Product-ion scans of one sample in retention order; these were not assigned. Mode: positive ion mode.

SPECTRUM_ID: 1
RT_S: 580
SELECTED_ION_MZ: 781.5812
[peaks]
117.0895/63, 157.1226/54, 159.1359/17, 175.1324/100, 186.1198/27
204.1499/22, 215.1447/26, 233.1732/60, 251.1894/16, 291.2180/73
292.2227/18, 302.2067/16, 349.2574/27, 367.2664/19, 389.2542/28
407.2993/17, 425.3132/21, 447.2887/24, 465.3412/23, 505.3265/24
523.3843/24, 563.3796/25, 621.4147/24, 679.4543/18, 737.5139/20
779.4554/36, 779.5795/22, 781.5781/39

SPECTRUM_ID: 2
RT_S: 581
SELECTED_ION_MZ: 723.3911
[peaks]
133.0849/1, 189.1193/1, 295.1548/1, 323.1464/1, 337.1026/8
338.1123/1, 413.2610/1, 423.2048/1, 424.2094/1, 425.2020/1
521.2758/2, 555.2020/1, 593.2592/2, 593.3350/1, 599.4221/1
611.2646/6, 612.2742/1, 613.2732/1, 621.3389/1, 665.3517/1
667.3311/17, 668.3338/7, 669.3417/2, 719.4995/1, 720.4119/1
721.4134/6, 721.5034/1, 723.3910/100

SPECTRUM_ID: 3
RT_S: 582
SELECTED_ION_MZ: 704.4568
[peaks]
221.0055/7, 223.0247/17, 225.0376/15, 249.0031/29, 251.0184/16
267.0134/24, 268.0217/7, 269.0272/7, 295.0070/55, 296.0097/9
297.0224/100, 298.0209/14, 313.0178/45, 315.0356/96, 316.0390/11
323.0695/9, 337.1028/72, 338.1080/8, 365.1321/16, 369.0769/23
371.0935/28, 379.1326/8, 393.2951/17, 425.1456/13, 427.1605/13
483.2242/12, 651.3267/17, 701.5051/12

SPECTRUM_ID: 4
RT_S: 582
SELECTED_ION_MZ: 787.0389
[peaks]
117.0902/11, 157.1205/15, 175.1342/15, 186.1273/9, 215.1434/14
233.1752/15, 244.1623/11, 291.2149/9, 302.2050/7, 331.2141/8
331.2343/10, 389.2541/11, 393.2970/100, 394.3013/48, 413.2676/40
414.2687/19, 447.2945/20, 448.2917/7, 488.3315/7, 505.3296/21
563.3835/12, 621.4243/17, 679.4648/12, 680.4673/7, 737.5059/8
784.0551/14, 784.5667/24, 787.0375/46

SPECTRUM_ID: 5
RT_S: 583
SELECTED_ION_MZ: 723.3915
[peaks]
149.0585/5, 170.9977/2, 211.1729/2, 223.1423/2, 267.0863/2
267.1492/2, 283.2635/5, 286.2954/2, 326.1538/2, 337.1033/68
338.0946/2, 379.3264/2, 413.2656/23, 414.2612/6, 415.2668/2
423.2318/2, 431.2760/2, 439.2793/2, 611.2819/3, 621.3202/4
667.3204/11, 668.3315/4, 669.3716/2, 720.5637/2, 721.4080/14
721.5004/2, 721.5441/2, 723.3905/100

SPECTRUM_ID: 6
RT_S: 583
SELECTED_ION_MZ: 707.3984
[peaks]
99.0792/4, 133.0875/6, 211.1736/8, 224.0278/4, 225.0400/7
297.0283/33, 298.0292/6, 315.0316/22, 316.0341/4, 337.1035/71
338.0999/5, 365.1371/36, 366.1390/6, 371.0953/5, 393.2944/7
405.2926/4, 411.3636/5, 427.1614/5, 505.2766/5, 579.2779/4
613.3613/4, 633.3343/4, 651.3439/7, 652.3700/4, 653.3551/10
705.4877/4, 705.5295/5, 707.3942/100

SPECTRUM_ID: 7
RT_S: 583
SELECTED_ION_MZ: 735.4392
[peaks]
99.0828/4, 119.0873/4, 121.0686/4, 125.1004/4, 163.0782/4
278.0271/4, 283.2711/4, 297.0208/4, 301.1301/6, 309.1987/4
321.2155/4, 323.2563/8, 365.1352/50, 366.1423/8, 367.0927/4
393.2923/5, 413.1974/7, 413.2648/100, 414.2671/26, 450.3278/4
599.4343/6, 600.4361/4, 732.4947/4, 732.5869/4, 733.4002/4
733.4786/6, 733.5360/4, 735.4332/22

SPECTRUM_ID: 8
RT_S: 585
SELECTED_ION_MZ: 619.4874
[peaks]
91.0567/8, 109.0979/7, 155.1075/9, 163.1047/11, 183.1385/9
199.1760/10, 209.0791/9, 221.0775/8, 225.1075/9, 243.2188/9
283.2635/19, 297.2675/8, 305.2784/7, 317.1705/8, 319.2241/26
321.2343/13, 335.2250/9, 349.1556/8, 360.1812/8, 417.2925/8
421.3700/9, 563.3630/7, 601.4803/8, 602.4805/12, 616.4630/10
617.3933/15, 617.4752/63, 619.4821/100

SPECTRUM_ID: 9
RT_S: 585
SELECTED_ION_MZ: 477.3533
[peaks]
81.0673/3, 95.0487/2, 111.0810/3, 124.0866/2, 138.0906/3
147.0721/2, 153.1247/2, 164.9164/2, 217.1392/2, 219.8218/2
251.0538/3, 264.2428/2, 299.0508/2, 382.3639/3, 387.2345/4
413.3090/2, 442.3277/2, 475.2671/3, 475.3688/2, 477.3539/100

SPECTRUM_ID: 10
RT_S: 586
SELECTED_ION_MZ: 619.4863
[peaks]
108.0930/10, 109.1460/9, 113.1004/10, 123.0785/8, 141.0616/8
153.0877/8, 171.1422/9, 195.0610/10, 213.1210/10, 217.1609/11
219.0580/9, 281.1768/12, 307.1265/8, 311.2819/19, 317.1817/11
319.2243/30, 321.2134/14, 321.2464/19, 335.2061/20, 337.2180/8
483.3580/10, 599.4182/10, 599.4783/14, 601.4837/16, 616.4822/15
617.4646/72, 617.5009/41, 619.4913/100

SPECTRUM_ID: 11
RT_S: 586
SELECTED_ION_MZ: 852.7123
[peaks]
131.0749/6, 133.0870/8, 167.1088/5, 184.0842/6, 199.0924/6
199.1311/9, 251.1852/5, 283.1738/6, 283.2632/100, 284.2669/12
286.1883/5, 299.7359/7, 309.2748/5, 381.2586/7, 425.3010/5
460.2518/5, 463.2683/5, 463.3471/5, 463.4170/6, 467.3713/5
509.4034/8, 535.3799/6, 555.4022/6, 848.7011/5, 849.4523/6
849.5863/7, 850.6707/6, 852.7179/18

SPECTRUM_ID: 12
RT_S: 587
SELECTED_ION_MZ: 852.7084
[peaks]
111.1157/10, 139.0718/5, 142.1707/4, 151.0720/5, 159.1181/5
161.1145/4, 175.1104/8, 183.2050/9, 197.1472/5, 200.1480/5
265.2047/5, 281.2660/5, 283.2628/100, 284.2688/22, 309.2598/5
325.2579/5, 327.2004/5, 394.2921/6, 415.3419/5, 427.3680/5
437.3335/10, 459.3423/4, 479.3592/4, 571.3876/4, 849.4481/5
850.4723/7, 850.5998/6, 852.7001/25

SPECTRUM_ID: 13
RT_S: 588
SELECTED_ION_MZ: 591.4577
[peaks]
81.0709/5, 124.0370/6, 135.1137/12, 149.1531/5, 156.0002/5
163.1127/5, 171.1367/5, 195.0893/5, 209.1159/6, 235.1669/5
244.2108/6, 250.1357/8, 276.1949/6, 283.3026/6, 309.2553/6
310.3080/7, 333.1544/6, 333.2013/8, 335.2194/30, 336.2199/12
387.2867/5, 397.3822/5, 398.3913/5, 418.2287/6, 465.3956/5
588.4262/5, 589.4082/32, 591.4543/100

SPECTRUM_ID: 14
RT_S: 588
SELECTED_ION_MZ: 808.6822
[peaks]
117.0901/4, 124.9977/5, 133.0848/14, 195.1255/5, 199.1317/10
217.1547/7, 233.1729/5, 251.1939/5, 269.0289/8, 283.1766/9
283.2620/100, 283.3019/5, 284.2675/24, 287.0413/15, 289.2085/5
309.2382/8, 310.2804/5, 343.0974/11, 354.2129/4, 365.1301/8
393.3032/5, 413.2711/6, 415.3720/5, 450.3342/5, 763.5433/4
805.5848/14, 806.5945/5, 808.6796/14

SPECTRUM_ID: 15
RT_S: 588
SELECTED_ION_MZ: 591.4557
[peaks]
81.0649/5, 89.0604/5, 124.0883/6, 133.0872/8, 151.1473/11
157.1232/7, 177.1120/6, 197.0699/5, 201.1637/5, 205.1693/5
277.1899/6, 280.2187/7, 291.1512/7, 291.2174/5, 292.2068/5
307.1941/6, 317.2474/7, 325.2837/5, 334.1698/7, 335.1842/6
335.2201/30, 336.2177/6, 397.3852/12, 471.4840/5, 539.4368/6
573.4438/5, 589.4081/68, 591.4597/100

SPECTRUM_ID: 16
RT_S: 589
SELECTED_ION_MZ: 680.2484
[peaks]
133.0873/3, 149.1313/2, 178.1333/2, 203.1784/2, 227.2032/3
267.1546/2, 269.2692/2, 337.1033/48, 338.1076/10, 339.1099/3
365.1336/100, 366.1367/24, 366.1873/2, 367.2079/2, 423.3712/2
554.8658/2, 584.3733/3, 642.4749/3, 677.4637/3, 677.5840/2
678.3874/3, 678.4443/2

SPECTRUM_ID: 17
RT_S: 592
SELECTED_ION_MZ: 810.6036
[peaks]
115.0748/24, 117.0925/57, 133.0840/19, 157.1252/17, 175.1334/81
233.1745/93, 273.1891/24, 283.2581/45, 284.2704/14, 291.2158/35
302.2096/14, 309.2286/14, 328.7460/16, 349.2583/18, 365.1426/21
389.2504/37, 447.2899/15, 483.3495/15, 503.3186/15, 505.3326/22
563.3744/27, 621.4330/28, 737.5088/28, 795.5430/16, 802.0883/14
807.6142/18, 808.6895/100, 810.6089/38

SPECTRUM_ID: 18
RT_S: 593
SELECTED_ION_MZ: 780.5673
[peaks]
108.0839/25, 117.0923/38, 146.9923/19, 157.1018/17, 175.1333/100
233.1733/91, 243.1598/21, 291.2145/19, 337.1011/32, 338.1110/21
367.2709/25, 390.2840/17, 425.3030/17, 447.2867/23, 464.3275/20
465.3744/28, 505.3424/18, 523.3851/21, 524.3866/19, 563.3652/18
679.4561/21, 737.5054/19, 777.4306/30, 777.5118/19, 777.5528/24
777.6431/27, 778.5696/21, 778.6221/31

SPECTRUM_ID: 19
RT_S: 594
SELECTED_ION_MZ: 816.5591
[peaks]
117.0920/41, 157.1227/20, 175.1365/48, 186.1225/30, 197.1098/20
233.1703/26, 244.1648/24, 273.1875/30, 331.2063/24, 353.0049/23
389.2599/45, 409.0741/40, 447.3015/18, 503.3234/19, 539.2087/42
563.3768/32, 595.2751/24, 621.4199/30, 679.4625/25, 737.5125/24
795.5435/25, 813.0836/29, 813.5897/48, 813.6456/30, 814.0854/27
814.6024/22, 814.6462/31, 816.5651/100

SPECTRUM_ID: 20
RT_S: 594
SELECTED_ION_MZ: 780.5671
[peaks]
117.0918/86, 133.0819/42, 175.1306/67, 233.1710/79, 234.1770/37
235.1770/38, 291.2146/100, 323.2544/74, 349.2689/46, 380.7430/32
409.2678/39, 428.3044/33, 447.2925/67, 456.8138/37, 464.3055/35
465.3812/38, 466.3618/34, 505.3340/39, 545.3950/49, 563.3729/53
679.4547/37, 695.5060/37, 776.6126/40, 777.4326/79, 777.5027/39
778.4680/41, 778.5643/45, 778.6469/100

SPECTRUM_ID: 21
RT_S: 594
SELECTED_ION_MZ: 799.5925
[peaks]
113.0588/6, 133.0821/9, 175.1286/10, 195.1415/6, 229.0805/6
309.2803/9, 310.2254/7, 337.0059/6, 337.0990/20, 365.1310/17
403.3087/6, 409.0670/8, 443.2909/7, 485.3544/9, 486.2687/7
501.3358/8, 600.5774/7, 661.4476/7, 737.5185/9, 795.4594/7
795.5406/12, 795.6293/10, 796.4225/7, 796.5407/6, 796.6471/10
797.5704/39, 797.6329/16, 799.5884/100

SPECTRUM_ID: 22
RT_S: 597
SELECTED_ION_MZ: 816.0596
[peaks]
115.0733/13, 117.0919/25, 157.1232/27, 159.1378/13, 175.1337/32
186.1228/45, 206.1373/11, 215.1437/32, 233.1736/34, 244.1663/31
273.1865/19, 291.2138/11, 302.2073/15, 389.2520/20, 390.2564/10
447.2910/28, 448.3036/16, 505.3362/30, 539.2075/11, 563.3695/15
621.4183/27, 679.4637/20, 737.5065/11, 795.5499/16, 813.0850/24
813.5814/42, 814.0838/13, 816.0617/100

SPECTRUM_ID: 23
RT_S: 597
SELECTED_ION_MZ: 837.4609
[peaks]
103.0539/5, 127.0781/5, 177.1131/9, 207.1733/5, 233.1766/7
265.2252/4, 293.2119/5, 309.2775/44, 310.2854/12, 311.2995/11
337.0977/7, 337.2377/6, 485.4036/5, 491.3733/5, 521.4212/6
525.3475/5, 673.4382/5, 735.3763/5, 736.4005/5, 781.3894/4
833.4717/6, 833.6387/4, 834.6795/9, 835.4471/7, 835.5390/8
835.5967/11, 835.7051/8, 837.4614/100

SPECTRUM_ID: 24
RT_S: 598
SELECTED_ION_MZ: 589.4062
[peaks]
111.0751/6, 133.0884/12, 147.1201/7, 149.0908/7, 153.1358/7
166.0970/5, 181.1653/7, 189.1560/7, 195.0943/6, 199.1640/6
239.2537/5, 249.1101/9, 277.2177/11, 283.2556/12, 305.1352/5
305.1985/10, 306.2036/5, 317.2150/6, 333.1805/9, 335.2149/12
341.2944/5, 342.1950/9, 377.3076/5, 383.3630/5, 506.3329/5
587.3863/6, 587.4326/12, 589.4058/100

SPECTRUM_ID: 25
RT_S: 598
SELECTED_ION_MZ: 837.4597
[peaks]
133.0881/7, 157.0830/10, 175.1336/10, 185.1480/6, 195.0873/6
223.1294/7, 309.2780/54, 310.2806/14, 311.2913/21, 327.2027/7
337.1009/12, 381.2482/6, 396.3643/6, 429.3781/6, 447.2907/7
509.3989/6, 523.3845/9, 707.3729/6, 735.3852/9, 781.4022/10
834.5924/10, 834.6515/14, 834.6917/21, 835.4796/10, 835.5646/7
835.6290/9, 835.7041/10, 837.4636/100

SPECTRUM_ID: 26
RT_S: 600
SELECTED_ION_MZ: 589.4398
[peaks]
81.0667/8, 95.0773/10, 105.0697/10, 121.1032/8, 172.0973/7
177.1465/8, 179.0665/9, 195.1308/10, 198.1915/8, 235.1361/10
267.2050/9, 276.2104/7, 281.2382/7, 283.2645/11, 294.2155/8
307.1697/7, 321.2515/7, 333.2042/11, 335.2108/14, 336.2192/8
411.3824/7, 412.3791/9, 475.2370/7, 535.3739/7, 586.3815/8
587.3772/15, 587.4247/16, 589.4400/100

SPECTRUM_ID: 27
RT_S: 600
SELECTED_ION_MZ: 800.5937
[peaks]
115.0734/33, 125.1315/22, 137.1299/36, 175.1338/22, 185.1584/25
190.1823/18, 231.1468/27, 233.1740/22, 245.1937/26, 262.2476/41
263.2629/23, 275.1968/48, 279.2299/26, 292.2246/18, 337.1033/46
365.1349/31, 377.1289/18, 437.3280/18, 531.3923/18, 618.5750/25
620.5229/28, 788.5887/20, 797.5511/49, 797.6245/29, 798.5639/39
798.5916/41, 798.6551/26, 800.6015/100

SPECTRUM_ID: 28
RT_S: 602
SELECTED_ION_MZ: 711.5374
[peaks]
108.0859/10, 185.1502/7, 207.0648/7, 227.1270/11, 250.2545/9
255.2298/5, 262.2531/100, 263.2528/6, 280.2982/6, 324.2645/5
337.0880/7, 365.1305/26, 366.1382/19, 378.3607/6, 397.2740/8
401.2258/7, 413.2843/56, 414.2939/19, 504.4821/11, 511.3888/10
516.4844/14, 534.4813/8, 535.4943/7, 641.4108/7, 708.4971/14
709.5189/29, 709.5896/8, 711.5309/53

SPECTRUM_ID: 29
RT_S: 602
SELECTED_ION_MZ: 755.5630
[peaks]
135.1022/6, 185.1529/25, 205.1017/6, 227.1433/6, 248.0054/8
284.8120/6, 290.0944/6, 293.1520/6, 306.0757/7, 315.1967/8
325.2917/6, 337.1057/22, 351.0651/6, 366.3207/6, 411.3582/11
429.2732/7, 445.2279/7, 457.3100/48, 458.3138/7, 554.3379/8
555.4504/5, 621.4268/5, 751.5504/6, 752.4197/6, 752.5817/9
753.4551/12, 753.5398/32, 755.5566/100

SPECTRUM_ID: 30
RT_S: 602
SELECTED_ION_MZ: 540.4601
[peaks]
105.0389/42, 105.0935/47, 109.0935/36, 110.0943/35, 121.0669/37
125.0610/43, 126.0967/40, 138.0889/55, 140.0968/51, 145.1018/58
148.0864/40, 154.0891/74, 156.1068/100, 158.0787/38, 161.0980/40
175.1539/38, 179.1160/44, 181.1172/35, 196.1719/40, 210.1128/42
237.1815/43, 271.1532/36, 277.2051/39, 437.2229/42, 521.4124/49
522.4487/76, 537.4041/70, 538.4194/95

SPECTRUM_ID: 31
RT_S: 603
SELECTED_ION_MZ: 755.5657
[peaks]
89.0579/8, 101.0988/7, 127.1184/6, 142.9384/6, 185.1523/28
195.1026/6, 199.1605/8, 226.9480/6, 243.2101/8, 295.2543/8
324.1858/6, 337.1032/33, 338.1058/12, 351.0717/15, 365.1392/12
415.2835/7, 445.2280/14, 457.3099/56, 458.3200/18, 471.3025/14
584.4333/6, 589.4597/6, 611.4297/7, 751.6024/12, 752.4919/11
752.5895/14, 753.5499/45, 755.5667/100

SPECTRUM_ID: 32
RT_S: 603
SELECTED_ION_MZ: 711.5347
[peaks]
95.0899/18, 99.0808/12, 185.1511/42, 193.1230/11, 203.1905/9
205.1977/14, 227.1265/13, 233.2401/15, 255.2125/9, 262.2489/100
272.2572/15, 287.1528/16, 312.2998/9, 327.2295/9, 365.1360/26
366.1350/36, 386.2314/9, 413.2852/72, 414.2878/29, 436.1682/9
516.4725/45, 534.4761/30, 640.4695/10, 696.5345/17, 708.5026/18
709.4344/9, 709.5109/48, 711.5380/83

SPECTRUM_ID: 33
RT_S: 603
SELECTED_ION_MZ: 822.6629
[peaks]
133.0852/74, 141.0957/35, 165.0918/32, 177.1226/51, 195.1098/28
197.1136/33, 199.1261/28, 215.1451/45, 271.2625/43, 277.2134/52
279.2312/72, 283.1719/43, 307.2557/42, 321.2419/36, 323.2549/93
325.2686/70, 327.1979/56, 337.1013/62, 343.2897/32, 389.2512/32
395.2126/29, 396.2469/31, 421.3468/35, 509.4050/53, 653.3361/40
819.5444/71, 820.5459/36, 820.6226/100

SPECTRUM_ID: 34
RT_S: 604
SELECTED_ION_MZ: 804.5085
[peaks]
97.0637/7, 117.0883/10, 133.0824/7, 185.1508/8, 277.0005/7
279.1945/7, 283.2617/63, 294.9997/7, 313.0203/15, 322.9959/9
325.0205/6, 337.1093/7, 341.0132/100, 342.0139/21, 343.0187/7
359.0216/55, 360.0265/23, 365.1335/17, 366.1391/8, 381.1547/8
397.0728/23, 415.0884/41, 453.1336/8, 471.1502/20, 491.3622/9
527.2083/25, 800.5845/7, 801.5703/11

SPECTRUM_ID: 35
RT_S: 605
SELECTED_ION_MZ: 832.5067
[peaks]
151.1083/10, 189.1096/8, 279.0881/16, 295.0098/12, 309.2775/53
335.1459/8, 337.1043/8, 353.1532/14, 367.0274/9, 369.0092/11
379.0766/9, 379.1445/8, 397.0765/9, 407.1344/12, 409.2186/13
435.2004/16, 481.2087/23, 507.2135/9, 537.2658/100, 538.2757/31
565.2591/8, 583.2793/8, 611.3483/10, 639.3349/79, 640.3382/33
665.3643/9, 829.6213/24, 830.6307/19

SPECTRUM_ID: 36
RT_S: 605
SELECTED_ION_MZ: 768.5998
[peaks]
115.0746/11, 153.0909/10, 215.1783/11, 239.1509/10, 243.2074/26
260.2364/56, 261.2389/15, 283.2625/100, 284.2651/39, 309.2401/17
325.2701/10, 328.3170/24, 335.2956/9, 337.1044/33, 365.1339/12
392.3560/10, 558.5289/13, 568.3151/9, 570.5262/12, 572.5479/10
588.5358/33, 588.5982/9, 589.5339/9, 750.5940/11, 765.4827/11
765.5457/12, 766.5457/16, 766.6577/14

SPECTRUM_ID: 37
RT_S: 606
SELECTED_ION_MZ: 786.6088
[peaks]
133.0880/11, 243.2088/18, 244.2183/10, 260.2381/31, 261.2394/11
309.2756/36, 328.3147/11, 337.1025/87, 338.1057/12, 365.1361/24
424.3793/9, 445.2275/15, 471.3103/100, 472.3083/43, 473.3105/11
570.5154/13, 584.9421/7, 588.5284/30, 606.5312/10, 607.5522/7
750.5864/14, 751.5928/7, 782.5683/7, 782.6036/7, 783.5822/43
783.8683/25, 784.5935/31, 786.6105/28

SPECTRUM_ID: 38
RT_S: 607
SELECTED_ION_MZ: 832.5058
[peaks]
279.0818/8, 295.0082/8, 309.2773/55, 310.2787/15, 335.1475/13
367.0301/19, 369.0846/7, 377.0889/6, 379.1420/12, 407.1394/17
408.1385/9, 423.0921/7, 435.1987/20, 437.2188/9, 481.2028/25
507.2232/8, 509.2028/8, 509.2761/7, 537.2692/100, 538.2726/29
539.2712/17, 563.2959/8, 611.3503/10, 639.3365/82, 640.3408/22
641.3369/7, 829.6333/20, 830.6416/20

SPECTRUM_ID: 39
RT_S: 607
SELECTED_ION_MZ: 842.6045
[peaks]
101.0991/17, 115.0730/18, 117.0916/35, 157.1206/25, 159.1373/21
175.1317/83, 186.1207/18, 215.1456/33, 233.1757/61, 291.2116/20
309.2242/17, 389.2470/30, 407.3025/21, 411.0943/19, 433.3217/15
447.2905/37, 563.3710/17, 597.2813/37, 621.4374/20, 679.4625/22
727.4199/23, 838.4670/100, 839.4633/65, 839.5801/21, 839.6469/30
840.4583/24, 840.6653/28, 842.6061/81

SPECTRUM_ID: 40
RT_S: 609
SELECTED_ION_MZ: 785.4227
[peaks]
157.1253/3, 175.1315/3, 177.1125/4, 184.0722/3, 243.2108/4
260.2364/3, 278.2439/3, 325.2734/3, 337.1046/72, 338.1066/9
365.1336/10, 366.1316/3, 380.2404/4, 409.2608/4, 438.2923/5
471.3056/100, 472.3095/31, 473.3036/5, 554.3624/3, 554.8691/3
570.5164/3, 572.5284/5, 583.8891/6, 612.4034/3, 781.5823/3
782.5683/4, 783.5922/19, 783.8737/6

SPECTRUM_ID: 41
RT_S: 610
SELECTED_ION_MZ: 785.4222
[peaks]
97.0645/8, 117.0877/15, 185.0789/9, 260.2364/16, 309.2870/8
326.2770/10, 337.1023/93, 338.1094/13, 350.2188/10, 365.1267/16
380.2395/8, 389.2503/8, 409.2706/14, 438.2941/13, 445.2278/15
466.3789/10, 471.3058/100, 472.3114/44, 496.3272/8, 496.8300/12
553.3581/9, 574.3962/9, 588.5328/25, 642.4493/13, 782.5877/17
783.5302/26, 783.5949/66, 783.8855/9

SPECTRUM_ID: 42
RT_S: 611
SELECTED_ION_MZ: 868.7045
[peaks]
133.0873/42, 133.1342/12, 134.1138/11, 141.1674/12, 167.1511/11
177.1126/24, 221.1339/12, 307.2607/18, 315.2871/19, 323.2514/14
325.2706/100, 326.2681/25, 337.1062/11, 351.2853/15, 359.3169/13
371.2279/21, 429.3713/17, 503.3416/12, 553.4396/39, 554.4454/15
594.3871/10, 690.6508/16, 864.6603/12, 865.5118/11, 865.5754/12
865.6967/24, 866.6901/12, 868.7150/66

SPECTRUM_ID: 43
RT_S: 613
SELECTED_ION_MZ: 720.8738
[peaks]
99.0811/9, 117.0914/47, 133.0867/16, 157.1229/28, 175.1317/43
215.1476/12, 231.1743/11, 233.1737/62, 263.1672/11, 283.2621/100
284.2658/26, 291.2161/33, 309.2382/20, 310.2042/11, 331.2171/13
337.1084/12, 338.1094/15, 389.2500/14, 398.2779/10, 447.2847/24
465.3796/8, 541.4016/16, 563.3734/21, 564.3756/13, 621.4081/11
679.4643/13, 717.5061/27, 718.4921/28

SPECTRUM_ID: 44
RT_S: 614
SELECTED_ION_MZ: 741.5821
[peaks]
109.1101/6, 113.0966/4, 115.0499/5, 121.1089/5, 133.0841/13
149.0942/7, 177.1201/9, 205.1588/4, 219.1740/5, 231.2126/7
243.2095/6, 254.1333/5, 255.1762/6, 260.2351/14, 261.2351/5
264.2314/4, 269.1615/5, 277.2118/5, 278.2449/4, 333.2101/4
371.2614/4, 454.2964/5, 560.4980/6, 737.5410/7, 738.4991/5
738.5653/5, 739.5690/99, 741.5797/100

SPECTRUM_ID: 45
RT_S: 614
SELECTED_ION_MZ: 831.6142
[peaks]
175.1281/11, 206.1416/11, 215.1703/14, 233.1740/20, 234.1750/18
235.1678/12, 291.2143/21, 309.2753/39, 310.2691/15, 337.1073/13
349.2588/14, 365.1331/12, 389.2490/13, 407.3001/12, 441.0929/10
465.3300/11, 498.1761/10, 505.3391/14, 515.3710/23, 519.3923/11
554.4511/12, 621.4104/13, 640.3455/12, 668.6053/14, 827.6491/13
828.6286/26, 829.4379/10, 829.6411/100

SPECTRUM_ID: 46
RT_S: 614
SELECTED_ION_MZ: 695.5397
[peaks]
121.1029/5, 133.0878/12, 135.1151/7, 151.1096/10, 161.0884/6
195.1271/5, 219.1167/7, 233.0830/4, 262.2482/9, 265.2480/5
308.2630/5, 311.2878/7, 312.2929/7, 325.2740/15, 326.2878/5
343.2876/6, 344.2823/6, 413.2788/6, 532.3389/6, 630.5772/5
655.4329/5, 657.4442/9, 658.4484/5, 691.5090/4, 692.4985/17
693.4897/26, 693.5234/39, 695.5437/100

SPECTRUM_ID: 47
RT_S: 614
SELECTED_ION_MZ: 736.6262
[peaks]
99.0458/33, 121.0989/27, 133.0841/68, 163.1137/22, 167.1428/27
178.1223/21, 199.1325/29, 222.2379/22, 239.1496/56, 260.2313/52
269.2645/24, 277.1474/21, 297.2441/47, 307.2612/31, 315.2865/33
323.2538/48, 325.2710/100, 326.2724/43, 337.1042/35, 361.2370/27
421.3515/66, 423.3570/21, 455.3121/22, 603.4174/22, 732.5479/22
733.4522/25, 734.4911/39, 734.6096/27

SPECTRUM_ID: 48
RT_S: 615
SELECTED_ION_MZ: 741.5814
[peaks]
115.0717/4, 175.1119/5, 189.1684/7, 214.1076/6, 227.1288/7
231.2111/6, 249.2345/6, 257.2354/5, 260.2346/26, 261.2366/7
263.2828/5, 272.1746/4, 289.1344/5, 291.1974/6, 309.2851/8
317.1972/5, 326.2142/5, 337.1039/14, 347.1477/4, 401.2939/7
443.3314/4, 530.5121/5, 545.5209/6, 560.5024/7, 598.3748/4
738.6135/4, 739.5654/77, 741.5790/100

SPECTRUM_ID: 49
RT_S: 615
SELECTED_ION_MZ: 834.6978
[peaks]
87.0433/8, 117.0898/25, 133.0830/14, 135.1130/6, 157.1205/7
233.1744/20, 291.2198/8, 309.2395/6, 309.2784/100, 310.2813/23
337.1106/6, 367.2550/6, 389.2450/7, 447.2953/11, 465.3409/6
489.3727/7, 505.3366/13, 509.4039/8, 519.4066/13, 521.3693/9
537.2599/14, 563.3753/8, 639.3326/9, 830.6222/12, 831.5840/7
831.6412/13, 832.6234/8, 834.6936/32

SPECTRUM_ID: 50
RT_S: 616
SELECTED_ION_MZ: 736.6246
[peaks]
133.0829/54, 134.0893/17, 135.0978/17, 149.1374/19, 165.1305/18
227.1978/24, 239.1467/72, 245.2328/32, 260.2373/33, 271.2642/20
279.2285/20, 307.2595/35, 309.2719/21, 316.2978/17, 318.2918/16
323.2571/35, 324.2602/22, 325.2722/100, 337.1010/59, 343.2769/21
421.3503/93, 422.3578/21, 441.3074/17, 443.3312/17, 455.3135/16
733.4821/21, 733.5173/21, 733.5983/20

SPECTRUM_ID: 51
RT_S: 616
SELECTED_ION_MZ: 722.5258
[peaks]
117.0912/58, 133.0844/19, 157.1211/49, 175.1328/67, 195.1451/27
233.1734/89, 234.1745/26, 283.2621/100, 284.2657/25, 291.2099/26
313.1993/16, 337.1029/34, 389.2534/37, 411.3609/27, 426.3084/15
429.2799/17, 438.2838/16, 447.2953/59, 448.2949/23, 505.3331/34
563.3735/36, 621.4133/40, 622.4307/19, 679.4696/17, 719.5162/23
720.5267/26, 720.6327/50, 722.5315/18

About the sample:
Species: Homo sapiens
Acquired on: maXis
Study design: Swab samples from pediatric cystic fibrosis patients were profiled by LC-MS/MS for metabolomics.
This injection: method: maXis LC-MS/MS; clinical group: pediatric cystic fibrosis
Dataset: Pediatric CF samples
Tags: Cystic fibrosis, pediatric
Accession: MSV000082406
